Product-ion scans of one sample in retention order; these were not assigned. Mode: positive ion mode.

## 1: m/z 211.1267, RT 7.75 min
70.0312 62
72.0104 7
86.0659 45
98.0308 100
109.0119 4
113.0043 6
114.0646 43
126.0545 6
127.0608 7
138.1034 54
139.1073 8
150.0428 24
153.0475 10
154.0514 69
155.0531 5
155.1317 20
166.1010 10
183.1298 24
185.0499 4
194.0979 7
211.1261 83

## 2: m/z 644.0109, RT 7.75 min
147.0928 15
158.9415 12
283.2505 25
284.2571 11
291.0995 14
347.1679 43
348.1705 13
385.2233 12
423.2064 13
441.2837 63
442.2880 17
545.4560 11
591.3965 15
640.5792 10
641.5345 9
644.0092 100

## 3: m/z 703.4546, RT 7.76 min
176.9722 4
194.9844 100
195.9865 5
230.0521 2
509.4515 20
510.4542 4
531.4377 4
535.4692 3
703.4554 19

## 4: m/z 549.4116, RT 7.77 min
162.8853 13
193.0656 5
270.2302 22
271.2301 7
326.2947 4
337.2270 20
338.2259 6
366.2567 5
405.2945 18
406.2943 4
433.3299 7
494.0004 6
546.4858 13
547.2137 16
549.4105 100

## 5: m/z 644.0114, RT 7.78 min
147.0937 18
148.0952 7
158.9417 8
181.0625 6
184.8716 6
189.1411 9
226.9345 10
284.2499 8
291.1045 13
311.2850 8
347.1680 44
348.1723 8
385.2234 8
441.2895 52
442.2927 17
524.4742 7
545.4515 9
641.5450 6
641.6122 7
644.0111 100

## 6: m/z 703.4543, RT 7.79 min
194.9841 100
195.9882 8
509.4546 18
510.4550 9
531.4333 5
535.4658 3
703.4568 19

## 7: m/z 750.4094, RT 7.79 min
198.9566 3
693.3544 4
709.3821 100
710.3871 53
711.3820 62
712.3852 20
713.3997 3

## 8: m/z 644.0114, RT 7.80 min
123.0171 13
147.0927 23
197.0603 7
283.2473 18
284.2550 7
291.1041 33
311.2863 8
329.1619 12
347.1676 76
348.1777 10
385.2181 9
403.2413 7
423.2019 9
437.1927 7
441.2886 46
442.2908 15
523.4729 9
591.3943 12
641.5303 7
641.5723 17
644.0100 100

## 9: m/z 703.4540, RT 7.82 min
95.0573 2
176.9725 3
194.9840 100
195.9880 6
509.4517 17
510.4572 7
531.4361 4
532.4362 2
535.4716 4
701.3979 2
703.4510 18

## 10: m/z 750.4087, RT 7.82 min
198.9572 5
693.3530 2
709.3821 100
710.3853 51
711.3820 53
712.3837 23
713.3880 4

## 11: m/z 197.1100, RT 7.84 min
68.0149 8
70.0319 33
72.0480 16
91.0235 10
98.0307 73
99.0340 8
100.0469 17
124.0885 39
126.0513 6
136.0493 6
141.1152 10
151.0999 9
153.0428 14
154.0515 100
155.0548 7
169.1128 24
195.0746 5
195.0978 9
197.1091 43

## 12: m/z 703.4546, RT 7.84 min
95.0542 2
109.0729 2
176.9722 3
194.9843 100
195.9897 4
509.4530 20
510.4555 7
511.4595 2
531.4407 4
535.4722 3
703.4554 17

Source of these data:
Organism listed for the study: Skin microbe isolates
Instrument: impact HD
Study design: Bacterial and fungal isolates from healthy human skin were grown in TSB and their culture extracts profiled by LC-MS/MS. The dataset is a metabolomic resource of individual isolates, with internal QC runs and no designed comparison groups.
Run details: setting: human skin isolate; medium: TSB; material: culture extract of skin isolate; extract: SPE HLB, 100% MeOH elution
Project: Human Skin Microbiome Isolates
Tags: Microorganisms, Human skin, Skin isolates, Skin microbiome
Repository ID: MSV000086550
